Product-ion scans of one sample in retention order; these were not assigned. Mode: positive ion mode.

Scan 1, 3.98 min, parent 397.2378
- TOP (> 50 %): 397.238
- HIGH (15–50 %): 395.224
- MID (4–15 %): 207.135, 227.163, 266.951, 315.129, 315.190, 377.201
- LOW (≤ 4 %): 85.100, 100.081, 200.071, 214.126, 218.149, 234.026, 237.144, 239.157, 269.078, 283.170, 303.111, 303.137, 325.671, 335.191, 338.987, 340.180, 349.966, 379.246, 381.237, 382.193

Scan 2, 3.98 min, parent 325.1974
- TOP (> 50 %): 241.105, 243.100
- HIGH (15–50 %): 114.096, 175.003, 242.106, 265.079, 271.177, 283.093, 283.155, 284.691, 285.154, 323.182, 323.259, 325.193
- MID (4–15 %): 152.057, 157.122, 175.150, 189.156, 246.042, 246.823, 255.085, 260.122, 261.110, 290.179, 305.199, 307.210, 309.275, 323.333

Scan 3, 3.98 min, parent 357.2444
- TOP (> 50 %): 339.232, 357.246
- HIGH (15–50 %): 161.102, 205.096, 239.124, 243.082, 245.229, 270.122, 271.043, 275.117, 323.218, 329.744, 340.243, 341.235, 355.284
- MID (4–15 %): 113.058, 127.074, 142.060, 143.050, 203.114, 211.100, 263.236, 283.150, 284.194, 296.100, 301.128, 315.146, 355.212

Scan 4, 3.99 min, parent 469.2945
- TOP (> 50 %): 283.098, 367.194, 409.233
- HIGH (15–50 %): 148.086, 178.979, 180.976, 214.999, 230.989, 255.093, 285.098, 299.087, 301.099, 368.192, 385.197, 409.173, 410.236, 427.254
- MID (4–15 %): 135.002, 194.077, 197.042, 197.988, 213.112, 326.121, 359.131, 369.195, 387.192, 409.310, 412.250

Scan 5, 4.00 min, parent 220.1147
- TOP (> 50 %): 136.952, 142.977, 148.065, 161.008, 175.110, 176.983, 179.000, 179.022, 185.155
- HIGH (15–50 %): 143.000, 143.141, 145.022, 148.158, 152.987, 157.071, 158.974, 161.160, 179.043, 179.147, 181.029, 188.070, 203.930, 204.081, 205.027, 205.052, 210.024
- MID (4–15 %): 143.163

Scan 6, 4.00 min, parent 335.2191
- TOP (> 50 %): 335.219
- MID (4–15 %): 199.102, 209.000, 221.073, 222.946, 223.122, 228.087, 234.132, 237.128, 252.956, 259.056, 275.123, 275.165, 280.110, 295.117, 317.177, 333.205
- LOW (≤ 4 %): 89.056, 119.086, 127.072, 147.115, 251.128, 261.161, 293.215, 294.934, 312.976, 313.115, 319.130

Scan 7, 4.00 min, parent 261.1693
- TOP (> 50 %): 176.985, 179.027, 219.029
- HIGH (15–50 %): 81.072, 83.085, 99.044, 113.065, 116.079, 142.999, 143.068, 157.077, 161.134, 167.145, 169.099, 181.033, 185.156, 189.083, 194.990, 200.099, 200.139, 201.122, 203.062, 214.222, 219.135, 225.175, 229.055, 237.036, 238.077

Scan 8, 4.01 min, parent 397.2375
- TOP (> 50 %): 395.226, 397.240
- MID (4–15 %): 178.168, 187.119, 197.117, 212.119, 224.985, 266.174, 269.208, 282.175, 283.148, 287.070, 296.244, 300.920, 329.052, 343.262, 353.039, 354.157, 363.240
- LOW (≤ 4 %): 129.055, 208.083, 293.097, 296.157, 299.149, 305.234, 319.210, 372.222, 379.231

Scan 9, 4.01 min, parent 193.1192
- TOP (> 50 %): 90.952, 116.969, 133.029, 140.107, 150.067, 154.086, 160.076, 176.054, 191.102

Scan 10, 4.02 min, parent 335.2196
- TOP (> 50 %): 335.220
- HIGH (15–50 %): 333.204
- MID (4–15 %): 92.056, 119.089, 136.074, 198.065, 212.075, 217.202, 223.132, 233.034, 234.958, 269.177, 277.131, 277.221, 281.231, 282.014, 291.155, 296.051, 299.198, 299.232, 318.213, 319.153
- LOW (≤ 4 %): 177.131, 207.208, 213.104, 234.112, 255.087, 302.291

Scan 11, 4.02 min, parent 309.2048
- TOP (> 50 %): 307.188, 309.204
- HIGH (15–50 %): 273.189, 283.085
- MID (4–15 %): 101.060, 109.101, 161.131, 188.129, 193.109, 195.027, 195.102, 199.173, 209.074, 210.118, 225.067, 237.091, 239.133, 243.102, 251.061, 265.081, 265.147, 266.077, 267.149, 285.099, 291.198, 300.180, 307.158, 307.301

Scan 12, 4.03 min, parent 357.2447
- TOP (> 50 %): 109.106, 339.233, 341.250, 355.227
- HIGH (15–50 %): 99.059, 113.062, 131.061, 135.048, 155.110, 167.090, 171.083, 184.081, 185.102, 201.048, 207.030, 211.095, 215.096, 230.987, 257.261, 275.116, 283.170, 323.217, 323.389, 331.212, 337.217, 355.183, 355.278, 357.239

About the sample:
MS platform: maXis
Run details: run type: blank; method: C18 reverse phase, ESI positive, maXis
Study: Shiseido skin samples
Repository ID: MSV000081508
